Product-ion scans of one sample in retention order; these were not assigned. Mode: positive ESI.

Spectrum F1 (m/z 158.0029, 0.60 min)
97.007:1.00 78.997:0.54 106.992:0.18 70.941:0.13 125.002:0.12 74.937:0.08 88.952:0.06 53.939:0.06 60.986:0.06 75.935:0.06 116.966:0.05 111.968:0.05 57.070:0.04 54.947:0.04 92.948:0.04 93.945:0.03 143.073:0.03 58.065:0.02 73.028:0.02 129.987:0.02

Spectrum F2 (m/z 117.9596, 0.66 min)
58.065:1.00 59.073:0.68 76.932:0.28 94.943:0.14 59.930:0.11 57.934:0.02

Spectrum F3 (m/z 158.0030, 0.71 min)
75.935:1.00 93.946:0.65 116.962:0.19 111.957:0.08 78.997:0.07 97.008:0.05 74.938:0.04 134.973:0.04 58.933:0.03

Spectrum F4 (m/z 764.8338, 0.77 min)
288.922:1.00 220.934:0.39 226.951:0.12 90.976:0.12 158.964:0.06

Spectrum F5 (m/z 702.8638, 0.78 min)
226.951:1.00 90.976:0.53 158.964:0.51 343.399:0.02

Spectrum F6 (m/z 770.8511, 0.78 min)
226.952:1.00 158.964:0.41 90.976:0.23 263.844:0.03 458.055:0.03 534.154:0.03 377.946:0.03 767.576:0.03 298.808:0.03 167.160:0.03 126.935:0.03

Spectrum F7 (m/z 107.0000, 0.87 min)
86.004:1.00 76.998:0.45 56.965:0.40 95.009:0.30 63.998:0.26 79.021:0.15 62.990:0.12 67.993:0.08 69.934:0.07 57.935:0.06 68.983:0.05 62.018:0.04 77.988:0.04 74.976:0.03

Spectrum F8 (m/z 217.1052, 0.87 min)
61.010:1.00 157.010:0.54 139.000:0.37 78.997:0.12 97.007:0.09 128.986:0.06 143.002:0.04 98.961:0.04 114.970:0.03 116.971:0.03 217.104:0.02 141.987:0.02 122.940:0.02 104.930:0.02

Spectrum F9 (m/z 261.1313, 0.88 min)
192.962:1.00 154.947:0.96 61.011:0.46 79.021:0.34 174.952:0.27 261.131:0.27 124.936:0.26 172.958:0.16 106.926:0.15 152.951:0.13 178.946:0.12 150.951:0.12 134.956:0.11 62.018:0.10 168.962:0.06 184.940:0.05 193.970:0.05 164.967:0.05 139.961:0.04 196.957:0.04 156.963:0.04 136.936:0.04 155.954:0.04 136.952:0.03 84.959:0.03 63.006:0.03 137.954:0.03 182.903:0.03

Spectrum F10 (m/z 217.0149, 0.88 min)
61.010:1.00 157.011:0.53 139.000:0.36 78.997:0.13 97.007:0.10 128.986:0.05 143.002:0.04 98.961:0.03 114.971:0.03 141.987:0.03 116.971:0.02 122.940:0.02

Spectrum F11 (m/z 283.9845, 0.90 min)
61.010:1.00 174.951:0.97 192.962:0.82 62.018:0.57 179.954:0.34 175.959:0.20 78.013:0.18 193.970:0.17 129.954:0.17 162.951:0.16 63.006:0.14 134.978:0.13 161.943:0.10 102.948:0.09 147.964:0.09 89.059:0.07 178.947:0.07 84.959:0.07 79.021:0.06 143.951:0.05 131.951:0.05 146.920:0.05 85.945:0.05 119.950:0.05 175.975:0.04 180.212:0.04

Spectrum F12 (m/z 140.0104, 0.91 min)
57.935:1.00 98.961:0.19 116.972:0.16 86.003:0.04 87.001:0.03 88.000:0.03 63.997:0.02 76.998:0.02 79.021:0.02

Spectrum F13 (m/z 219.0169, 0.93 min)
130.982:1.00 159.009:0.79 61.010:0.79 144.997:0.71 116.966:0.54 156.997:0.14 98.955:0.10 172.975:0.06 80.945:0.06 63.006:0.05 131.953:0.05 154.981:0.05 143.983:0.05 157.011:0.04 142.982:0.04 112.971:0.04 133.959:0.03 97.007:0.03 79.021:0.02

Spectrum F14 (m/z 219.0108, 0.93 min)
61.010:1.00 130.982:0.96 159.011:0.81 144.998:0.71 116.966:0.53 112.971:0.33 98.955:0.28 156.998:0.20 126.987:0.17 140.996:0.16 80.945:0.10 172.975:0.08 141.004:0.07 63.006:0.06 143.983:0.05 154.982:0.05 142.982:0.05 133.959:0.04 157.011:0.04 131.953:0.03 78.997:0.03 79.021:0.03 97.007:0.02 139.001:0.02 63.942:0.02 113.943:0.02

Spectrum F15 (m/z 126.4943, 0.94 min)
62.018:1.00 70.958:0.34 72.937:0.34 90.947:0.28 116.909:0.18 61.010:0.14 88.968:0.13 62.990:0.12 55.934:0.09 71.929:0.08 88.914:0.04 63.997:0.04 79.021:0.03 56.942:0.02 106.924:0.02

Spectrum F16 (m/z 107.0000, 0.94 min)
95.008:1.00 86.003:0.48 56.965:0.38 63.997:0.26 79.021:0.14 104.014:0.11 62.990:0.10 86.993:0.05 69.934:0.05 74.975:0.04 62.018:0.04 76.998:0.04 57.935:0.03 77.987:0.03 102.016:0.02

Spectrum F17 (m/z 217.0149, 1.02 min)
61.010:1.00 157.010:0.50 138.999:0.37 128.985:0.19 143.001:0.15 78.996:0.13 97.007:0.11 114.970:0.09 110.975:0.05 79.020:0.04 96.959:0.04 155.000:0.04 124.990:0.03 141.986:0.03

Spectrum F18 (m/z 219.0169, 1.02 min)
130.982:1.00 159.012:0.83 144.997:0.76 116.966:0.54 61.010:0.47 112.971:0.35 98.955:0.27 156.997:0.22 126.987:0.18 141.002:0.11 172.975:0.08 80.945:0.08 142.982:0.06 154.982:0.05 140.995:0.05 131.953:0.03 63.006:0.03 113.942:0.02 138.987:0.02

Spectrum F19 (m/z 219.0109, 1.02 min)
130.982:1.00 159.012:0.84 144.997:0.75 116.966:0.55 61.010:0.48 112.971:0.32 98.955:0.27 156.997:0.20 126.987:0.18 141.002:0.10 80.945:0.08 172.974:0.08 142.982:0.06 154.981:0.05 140.995:0.04 131.953:0.04 113.942:0.02 63.006:0.02

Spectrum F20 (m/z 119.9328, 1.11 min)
55.934:1.00 79.021:0.40 63.997:0.20 78.997:0.19 86.003:0.18 87.001:0.17 97.007:0.15 56.964:0.14 59.930:0.14 76.998:0.11 77.940:0.08 60.938:0.07 61.010:0.07 60.986:0.05 65.038:0.05 77.996:0.04 100.956:0.04 73.945:0.04 96.006:0.03 90.948:0.03 73.937:0.03 72.937:0.03 82.879:0.03 78.930:0.03

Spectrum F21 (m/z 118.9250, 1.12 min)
86.003:1.00 72.937:0.56 76.998:0.53 56.965:0.32 90.947:0.28 95.008:0.26 56.942:0.19 63.997:0.18 59.930:0.15 79.021:0.14 67.993:0.09 62.990:0.06 59.068:0.05 74.975:0.05 91.054:0.05 58.065:0.05 55.934:0.04 60.076:0.04 59.073:0.04 86.993:0.03 68.982:0.03 108.958:0.02

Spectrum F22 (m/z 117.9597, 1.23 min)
58.065:1.00 59.073:0.67 76.933:0.21 94.943:0.12 59.930:0.09 86.003:0.04 57.935:0.02 76.998:0.02

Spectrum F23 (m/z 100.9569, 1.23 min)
56.965:1.00 87.001:0.46 63.997:0.37 65.993:0.31 86.003:0.31 77.996:0.17 76.998:0.15 59.930:0.15 62.990:0.13 64.985:0.12 59.060:0.12 96.006:0.10 68.982:0.08 77.988:0.06 81.017:0.06 68.991:0.06 79.021:0.06 58.961:0.06 69.980:0.05 95.009:0.05 74.975:0.05 58.029:0.04 55.054:0.04 65.001:0.04 78.986:0.04 64.997:0.04 67.993:0.04 59.940:0.03

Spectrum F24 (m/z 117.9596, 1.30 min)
58.065:1.00 59.073:0.70 76.933:0.24 94.943:0.13 59.930:0.11 86.003:0.03 57.935:0.02

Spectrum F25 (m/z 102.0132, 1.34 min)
56.965:1.00 60.957:0.09 78.996:0.05 88.000:0.04 97.007:0.04 79.018:0.03 63.997:0.03

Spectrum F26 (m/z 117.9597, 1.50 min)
58.065:1.00 59.073:0.67 76.933:0.24 94.944:0.13 59.930:0.11 57.935:0.02

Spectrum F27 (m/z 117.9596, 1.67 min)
58.065:1.00 59.073:0.65 76.933:0.24 94.943:0.11 59.930:0.11

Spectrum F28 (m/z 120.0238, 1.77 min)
78.997:1.00 97.007:0.72 78.930:0.26 79.021:0.23 63.997:0.15 61.927:0.14 96.941:0.12 60.986:0.12 120.023:0.08 59.930:0.06 102.012:0.06 61.010:0.06 58.065:0.05 102.091:0.05 65.038:0.03 56.965:0.03 60.958:0.03 77.941:0.03 55.934:0.03 93.894:0.02 84.890:0.02

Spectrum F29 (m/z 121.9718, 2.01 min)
78.997:1.00 97.007:0.84 62.929:0.43 116.966:0.17 80.930:0.15 60.986:0.15 99.003:0.14 79.054:0.13 56.965:0.11 104.009:0.08 107.073:0.06 80.993:0.05 98.955:0.04 81.070:0.04 63.927:0.04 106.065:0.04 80.945:0.03

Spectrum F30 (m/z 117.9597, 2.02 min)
58.065:1.00 59.073:0.70 76.933:0.22 94.943:0.11 59.930:0.09

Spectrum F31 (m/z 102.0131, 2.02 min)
56.965:1.00 60.957:0.04 78.997:0.04 79.018:0.03 97.007:0.02

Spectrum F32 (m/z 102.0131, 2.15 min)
56.965:1.00 60.957:0.04 79.017:0.04 78.997:0.04 97.007:0.02

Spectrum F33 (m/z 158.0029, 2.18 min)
78.997:1.00 97.007:0.71 106.992:0.25 75.935:0.13 93.946:0.11 74.937:0.10 60.986:0.08 125.002:0.07 92.948:0.06 70.941:0.05 53.939:0.05 116.965:0.05 88.952:0.04 58.065:0.04 143.073:0.03 57.070:0.03 111.968:0.03 98.955:0.02

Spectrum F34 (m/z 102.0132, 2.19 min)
56.965:1.00 79.018:0.04 60.958:0.04 78.997:0.03

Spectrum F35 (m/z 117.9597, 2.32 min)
58.065:1.00 59.073:0.68 76.933:0.19 94.943:0.09 59.930:0.09

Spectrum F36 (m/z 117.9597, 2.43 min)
58.065:1.00 59.073:0.70 76.933:0.20 94.943:0.10 59.930:0.08

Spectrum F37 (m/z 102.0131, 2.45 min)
56.965:1.00 79.018:0.04 60.958:0.02

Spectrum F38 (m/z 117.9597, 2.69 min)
58.065:1.00 59.073:0.68 76.933:0.15 94.943:0.08 59.930:0.07

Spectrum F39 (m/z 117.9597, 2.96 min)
58.065:1.00 59.073:0.69 76.933:0.15 94.943:0.08 59.930:0.07

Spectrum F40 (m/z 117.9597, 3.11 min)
58.065:1.00 59.073:0.69 76.933:0.13 94.943:0.08 59.930:0.06

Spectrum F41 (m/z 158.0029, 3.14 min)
97.007:1.00 78.997:0.54 106.992:0.17 75.935:0.15 125.002:0.14 74.937:0.14 93.946:0.10 92.948:0.08 143.073:0.06 60.986:0.06 116.966:0.05 53.939:0.04 58.065:0.03 70.942:0.03 95.085:0.03 57.070:0.02 111.956:0.02

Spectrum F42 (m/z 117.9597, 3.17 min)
58.065:1.00 59.073:0.69 76.933:0.14 94.943:0.07 59.930:0.05

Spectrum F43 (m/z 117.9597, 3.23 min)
58.065:1.00 59.073:0.73 76.933:0.13 94.944:0.06 59.930:0.06

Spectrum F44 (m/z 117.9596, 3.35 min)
58.065:1.00 59.073:0.70 76.933:0.13 94.943:0.06 59.930:0.06

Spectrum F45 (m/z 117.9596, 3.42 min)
58.065:1.00 59.073:0.69 76.933:0.14 94.943:0.06 59.930:0.05

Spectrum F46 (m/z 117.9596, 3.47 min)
58.065:1.00 59.073:0.70 76.933:0.13 94.943:0.06 59.930:0.05

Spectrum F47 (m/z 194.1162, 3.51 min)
135.044:1.00 58.065:0.35 107.049:0.31 82.933:0.12 118.954:0.07 128.986:0.06 124.967:0.04 70.942:0.04 111.969:0.03 194.118:0.03 142.978:0.03 129.947:0.03 118.962:0.02 131.927:0.02 132.995:0.02 65.940:0.02 59.073:0.02 184.898:0.02

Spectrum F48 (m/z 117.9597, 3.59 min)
58.065:1.00 59.073:0.73 76.933:0.12 94.944:0.06 59.930:0.05

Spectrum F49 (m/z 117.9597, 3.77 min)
58.065:1.00 59.073:0.71 76.933:0.11 94.943:0.05 59.930:0.04

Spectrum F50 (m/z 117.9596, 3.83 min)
58.065:1.00 59.073:0.72 76.933:0.12 94.943:0.06 59.930:0.05

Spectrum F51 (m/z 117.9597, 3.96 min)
58.065:1.00 59.073:0.71 76.933:0.09 94.943:0.06 59.930:0.04

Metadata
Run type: blank
Method: Orbitrap ID-X, LC-MS/MS
Data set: MZmine-GNPS FBMN-IIMN Workshop Prague 2021 Raw and Processeed Data
